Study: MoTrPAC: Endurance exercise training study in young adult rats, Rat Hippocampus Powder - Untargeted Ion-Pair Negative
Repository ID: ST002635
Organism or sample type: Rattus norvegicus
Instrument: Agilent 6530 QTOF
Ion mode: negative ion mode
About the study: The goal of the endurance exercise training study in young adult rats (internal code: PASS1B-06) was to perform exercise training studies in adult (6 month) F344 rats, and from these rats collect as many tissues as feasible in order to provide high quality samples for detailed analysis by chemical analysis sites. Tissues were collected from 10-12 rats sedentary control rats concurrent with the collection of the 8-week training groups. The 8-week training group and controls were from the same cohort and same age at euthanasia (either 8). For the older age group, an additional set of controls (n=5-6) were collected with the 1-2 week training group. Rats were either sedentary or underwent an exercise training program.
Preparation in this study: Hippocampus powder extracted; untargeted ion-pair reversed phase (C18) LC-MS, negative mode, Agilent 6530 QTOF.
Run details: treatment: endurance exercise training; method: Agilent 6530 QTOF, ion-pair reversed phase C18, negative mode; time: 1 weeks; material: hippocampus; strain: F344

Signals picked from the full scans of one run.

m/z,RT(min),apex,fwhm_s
132.923,13.96,1.5e3,15
748.046,13.96,1.2e3,9
858.067,13.96,1.1e3,7
900.066,13.96,1.1e3,5
722.050,13.96,1.1e3,10
1067.056,13.96,1.0e3,13
817.045,13.96,9.9e2,10
880.057,13.96,9.9e2,8
853.036,13.96,9.8e2,10
859.040,13.96,9.7e2,10
468.253,13.98,1.8e3,6
1165.065,13.98,1.7e3,9
1121.057,13.98,1.5e3,13
1141.065,13.98,1.2e3,8
830.058,13.98,1.2e3,10
919.028,13.98,1.0e3,12
803.046,13.98,1.0e3,6
796.054,13.98,9.3e2,8
1017.055,13.98,9.1e2,11
411.250,13.99,2.6e3,7
711.020,13.99,1.2e3,7
734.036,13.99,1.1e3,7
679.011,13.99,1.1e3,7
402.298,13.99,9.9e2,15
685.015,13.99,9.8e2,14
820.064,13.99,9.6e2,5
884.060,13.99,9.6e2,14
1167.073,14.01,1.3e3,10
826.027,14.01,1.3e3,24
401.337,14.01,1.1e3,9
768.052,14.01,1.0e3,9
1071.063,14.03,1.4e3,13
870.071,14.03,1.3e3,9
975.039,14.03,1.0e3,5
1166.074,14.03,9.2e2,10
944.061,14.03,9.1e2,21
993.047,14.04,1.6e3,20
327.197,14.04,1.3e3,33
1001.031,14.04,1.2e3,8
469.029,14.04,1.1e3,41
857.036,14.04,1.0e3,12
908.066,14.04,9.8e2,9
889.043,14.04,9.1e2,8
1087.050,14.06,1.4e3,16
1097.053,14.06,1.4e3,15
1151.058,14.06,1.4e3,10
1019.052,14.06,1.4e3,11
1011.042,14.06,1.1e3,14
933.031,14.06,9.1e2,14
1166.695,14.08,4.0e3,25
391.289,14.08,2.3e3,22
1123.021,14.08,2.2e3,14
1193.060,14.08,2.0e3,20
1195.065,14.08,1.9e3,13
1187.059,14.08,1.5e3,15
1073.039,14.08,1.5e3,18
1065.046,14.08,1.3e3,17
1172.065,14.08,1.1e3,17
1182.061,14.08,9.8e2,6
1149.056,14.09,2.0e3,17
1021.042,14.09,1.2e3,11
1013.043,14.09,1.2e3,8
971.038,14.09,1.1e3,11
1005.037,14.09,1.0e3,14
494.296,14.09,9.3e2,12
850.033,14.09,9.2e2,11
826.786,14.11,3.8e3,57
1041.041,14.11,3.2e3,6
1062.036,14.11,2.0e3,10
472.259,14.11,1.8e3,13
1057.048,14.11,1.5e3,15
1081.042,14.11,1.4e3,17
1070.047,14.11,1.3e3,8
1075.037,14.11,1.3e3,19
1106.068,14.11,1.2e3,12
1110.049,14.11,1.2e3,17
997.037,14.11,1.2e3,14
991.059,14.11,1.1e3,9
958.041,14.11,1.1e3,10
1025.046,14.11,1.0e3,11
1001.044,14.11,9.1e2,19
973.026,14.13,9.2e2,10
1055.037,14.14,1.3e3,19
999.038,14.14,9.7e2,13
911.764,14.16,3.7e3,74
1189.060,14.16,2.2e3,19
1067.045,14.16,1.6e3,10
1101.052,14.16,1.6e3,21
1143.046,14.16,1.6e3,12
1094.056,14.16,1.4e3,11
1049.048,14.16,1.4e3,16
1066.056,14.16,1.4e3,15
1044.054,14.16,1.3e3,15
1186.063,14.16,1.3e3,16
988.042,14.16,1.2e3,7
1074.035,14.16,1.2e3,16
1023.045,14.16,1.2e3,23
966.043,14.16,1.1e3,12
970.062,14.16,1.0e3,9
1122.075,14.16,1.0e3,8
467.286,14.18,3.1e3,12
401.898,14.18,3.0e3,43
953.044,14.18,2.1e3,56
1169.061,14.18,2.1e3,17
1177.055,14.18,1.9e3,15
1115.045,14.18,1.9e3,14
1175.054,14.18,1.7e3,22
1113.051,14.18,1.7e3,21
1157.054,14.18,1.6e3,22
1059.049,14.18,1.6e3,14
1079.045,14.18,1.5e3,22
1144.065,14.18,1.5e3,18
1056.056,14.18,1.5e3,16
1150.057,14.18,1.4e3,14
1085.048,14.18,1.4e3,24
1033.039,14.18,1.4e3,17
1108.075,14.18,1.4e3,17
468.286,14.19,2.5e3,8
1197.053,14.19,2.1e3,14
1133.050,14.19,2.0e3,19
1167.052,14.19,1.8e3,12
1119.051,14.19,1.7e3,21
1121.042,14.19,1.6e3,8
1069.043,14.19,1.6e3,19
1163.055,14.19,1.5e3,21
1071.044,14.19,1.5e3,17
1109.047,14.19,1.5e3,22
544.279,14.19,1.5e3,9
1148.061,14.19,1.5e3,11
1016.036,14.19,1.4e3,6
990.038,14.19,1.3e3,5
1128.068,14.19,1.3e3,18
1047.024,14.19,1.3e3,6
1136.067,14.19,1.3e3,9
991.023,14.19,1.3e3,8
573.313,14.19,1.2e3,15
1078.076,14.19,1.2e3,10
969.031,14.19,1.1e3,17
469.282,14.19,1.1e3,9
1019.033,14.19,1.1e3,15
927.025,14.19,1.0e3,7
974.051,14.19,1.0e3,7
485.277,14.19,1.0e3,19
1027.041,14.19,1.0e3,13
947.026,14.19,1.0e3,16
942.054,14.19,9.2e2,14
1039.018,14.21,1.7e3,16
1081.023,14.21,1.5e3,5
1024.041,14.21,1.3e3,13
1101.023,14.21,1.3e3,7
1022.044,14.21,1.3e3,18
1020.044,14.21,1.2e3,14
946.033,14.21,9.9e2,8
1116.060,14.23,1.8e3,8
1051.039,14.23,1.5e3,16
1180.042,14.23,1.3e3,7
1028.060,14.23,1.2e3,14
978.052,14.23,1.0e3,11
1153.025,14.24,2.1e3,16
1139.021,14.24,2.0e3,11
1099.026,14.24,1.9e3,8
1167.023,14.24,1.9e3,20
1085.017,14.24,1.7e3,15
1118.044,14.24,1.6e3,14
1089.008,14.24,1.5e3,6
912.022,14.24,9.2e2,8
1166.663,14.26,3.8e3,15
953.014,14.26,2.1e3,9
1165.014,14.26,1.9e3,9
868.036,14.26,1.8e3,14
1087.015,14.26,1.8e3,16
1121.022,14.26,1.8e3,10
1072.015,14.26,1.8e3,14
1042.021,14.26,1.7e3,11
1111.013,14.26,1.7e3,9
1115.012,14.26,1.6e3,21
739.373,14.26,1.5e3,6
512.292,14.26,1.3e3,16
1012.018,14.26,1.2e3,6
971.000,14.26,1.2e3,8
961.009,14.26,1.1e3,27
595.976,14.26,1.0e3,8
925.006,14.26,1.0e3,13
989.010,14.26,1.0e3,17
955.006,14.26,9.6e2,5
936.036,14.26,9.2e2,8
930.014,14.26,9.2e2,12
741.788,14.28,3.3e3,16
598.329,14.28,2.2e3,6
1195.019,14.28,2.1e3,16
1185.018,14.28,2.1e3,16
1122.996,14.28,2.0e3,5
1163.024,14.28,2.0e3,12
1171.019,14.28,1.9e3,11
1169.025,14.28,1.9e3,11
1062.013,14.28,1.9e3,14
1127.020,14.28,1.8e3,11
1155.018,14.28,1.8e3,10
1059.017,14.28,1.8e3,11
1103.012,14.28,1.8e3,11
1097.008,14.28,1.7e3,18
1031.001,14.28,1.6e3,15
1093.016,14.28,1.6e3,16
1177.017,14.28,1.6e3,12
1051.007,14.28,1.5e3,7
984.992,14.28,1.5e3,13
640.385,14.28,1.4e3,5
998.028,14.28,1.3e3,10
1005.007,14.28,1.3e3,9
469.016,14.28,1.1e3,16
468.271,14.29,2.1e3,5
1141.015,14.29,2.0e3,8
1114.032,14.29,1.8e3,11
1009.004,14.29,1.7e3,6
1101.003,14.29,1.7e3,4
1045.007,14.29,1.7e3,16
231.937,14.29,1.7e3,16
1017.007,14.29,1.5e3,7
1082.026,14.29,1.4e3,11
1162.022,14.29,1.4e3,7
1029.005,14.29,1.4e3,13
947.003,14.29,1.2e3,11
976.990,14.29,1.1e3,5
495.302,14.29,9.6e2,15
975.003,14.29,9.3e2,6
485.263,14.29,9.1e2,4
467.275,14.31,3.5e3,15
656.813,14.31,3.4e3,16
1038.000,14.31,2.4e3,9
1060.022,14.31,2.0e3,11
1041.018,14.31,2.0e3,11
1133.020,14.31,1.9e3,11
1193.022,14.31,1.8e3,9
316.912,14.31,1.8e3,16
434.276,14.31,1.8e3,9
1187.026,14.31,1.7e3,10
1116.029,14.31,1.6e3,11
1036.020,14.31,1.5e3,26
1020.019,14.31,1.4e3,14
1052.033,14.31,1.4e3,13
997.001,14.31,1.3e3,13
970.026,14.31,1.3e3,8
958.008,14.31,1.3e3,6
1021.006,14.31,1.2e3,9
954.022,14.31,1.2e3,11
940.010,14.31,1.1e3,22
471.991,14.31,1.1e3,16
402.287,14.31,9.4e2,14
1124.173,14.31,9.4e2,5
571.837,14.33,2.6e3,16
391.278,14.33,2.3e3,11
1078.029,14.33,2.0e3,13
1172.018,14.33,2.0e3,12
1179.007,14.33,1.9e3,13
1129.013,14.33,1.9e3,8
1148.035,14.33,1.9e3,21
1050.028,14.33,1.8e3,24
1119.017,14.33,1.8e3,9
1034.014,14.33,1.8e3,16
1106.026,14.33,1.8e3,14
1063.004,14.33,1.7e3,11
1090.026,14.33,1.7e3,23
1117.011,14.33,1.7e3,12
1083.009,14.33,1.7e3,22
1108.030,14.33,1.6e3,33
1091.009,14.33,1.6e3,14
1088.993,14.33,1.5e3,9
1014.024,14.33,1.5e3,17
1006.009,14.33,1.3e3,14
962.010,14.33,1.2e3,14
987.011,14.33,1.2e3,12
956.987,14.33,1.1e3,10
978.998,14.33,1.1e3,9
939.007,14.33,9.4e2,15
926.019,14.33,9.4e2,25
982.001,14.34,2.1e3,16
486.862,14.34,2.0e3,16
1079.015,14.34,2.0e3,9
1126.028,14.34,1.9e3,15
1159.016,14.34,1.9e3,14
1154.026,14.34,1.9e3,13
1048.013,14.34,1.9e3,13
1112.042,14.34,1.9e3,14
1137.019,14.34,1.8e3,27
1086.027,14.34,1.7e3,11
1142.036,14.34,1.7e3,9
1067.016,14.34,1.7e3,10
494.319,14.34,1.7e3,16
1016.019,14.34,1.7e3,9
1026.034,14.34,1.7e3,14
586.316,14.34,1.6e3,8
1052.999,14.34,1.5e3,13
966.014,14.34,1.5e3,21
1032.024,14.34,1.5e3,11
1000.028,14.34,1.2e3,11
407.255,14.34,1.1e3,15
914.008,14.34,1.1e3,19
774.995,14.36,2.3e3,3
1054.031,14.36,1.9e3,9
1100.022,14.36,1.9e3,14
1157.022,14.36,1.8e3,9
1044.031,14.36,1.8e3,11
1072.039,14.36,1.8e3,7
1152.033,14.36,1.8e3,20
1189.022,14.36,1.7e3,13
1164.033,14.36,1.7e3,7
1026.020,14.36,1.7e3,7
1176.042,14.36,1.7e3,16
1118.035,14.36,1.6e3,28
1004.016,14.36,1.6e3,5
520.073,14.36,1.6e3,5
1145.021,14.36,1.5e3,11
1096.033,14.36,1.5e3,15
327.188,14.36,1.4e3,16
1023.007,14.36,1.4e3,19
1008.020,14.36,1.4e3,13
1018.025,14.36,1.4e3,8
991.003,14.36,1.4e3,9
986.020,14.36,1.2e3,13
921.006,14.36,1.1e3,8
960.018,14.36,1.1e3,7
902.004,14.36,1.0e3,14
918.014,14.36,1.0e3,9
912.004,14.36,9.9e2,6
531.344,14.36,9.4e2,4
350.117,14.38,2.3e3,4
1061.017,14.38,1.9e3,11
498.283,14.38,1.9e3,8
1186.043,14.38,1.9e3,11
1156.049,14.38,1.7e3,7
1136.031,14.38,1.7e3,10
1132.038,14.38,1.7e3,11
1092.024,14.38,1.6e3,16
970.004,14.38,1.5e3,15
390.302,14.38,1.4e3,7
1039.005,14.38,1.3e3,12
1019.003,14.38,1.2e3,8
556.269,14.38,1.1e3,5
482.290,14.38,1.0e3,17
929.015,14.38,1.0e3,21
484.265,14.39,4.2e3,13
1122.033,14.39,1.9e3,14
1128.033,14.39,1.8e3,11
1113.017,14.39,1.7e3,14
1170.028,14.39,1.7e3,16
978.021,14.39,1.3e3,13
976.015,14.39,1.3e3,17
1033.026,14.39,1.2e3,7
632.262,14.39,1.1e3,16
1088.040,14.41,1.7e3,5
1000.009,14.41,1.6e3,7
1183.040,14.41,1.5e3,15
1143.037,14.41,1.3e3,11
970.051,14.41,1.1e3,9
1196.045,14.43,2.0e3,18
988.025,14.43,1.0e3,11
496.299,14.44,3.4e3,16
1061.923,14.44,2.9e3,8
809.577,14.44,2.6e3,10
130.942,14.44,2.5e3,35
1192.024,14.44,2.0e3,13
787.229,14.44,2.0e3,6
1158.040,14.44,1.9e3,23
1174.032,14.44,1.9e3,8
957.175,14.44,1.8e3,6
1066.013,14.44,1.6e3,13
485.267,14.44,1.5e3,8
617.278,14.44,1.4e3,6
702.253,14.44,1.3e3,6
1042.152,14.44,1.2e3,7
440.147,14.44,1.2e3,7
934.007,14.44,1.1e3,7
924.010,14.44,1.0e3,14
955.020,14.44,9.2e2,13
544.265,14.46,2.7e3,16
379.146,14.46,2.4e3,7
1110.021,14.46,1.8e3,16
574.290,14.46,1.5e3,13
1057.014,14.46,1.4e3,24
1082.024,14.47,1.8e3,10
112.984,14.47,1.6e3,24
551.317,14.47,1.1e3,10
1144.041,14.49,1.6e3,8
1125.024,14.49,1.5e3,10
1051.028,14.49,1.4e3,10
1191.039,14.49,1.2e3,7
1145.027,14.49,1.2e3,7
1004.035,14.49,1.2e3,7
572.311,14.51,3.9e3,7
1166.694,14.51,3.7e3,7
911.761,14.51,3.7e3,7
484.276,14.51,2.6e3,7
1132.044,14.51,2.2e3,5
1040.041,14.51,1.9e3,7
1176.046,14.51,1.8e3,7
1198.049,14.51,1.7e3,12
1174.054,14.51,1.7e3,6
1173.034,14.51,1.6e3,7
1048.039,14.51,1.6e3,7
1168.045,14.51,1.6e3,15
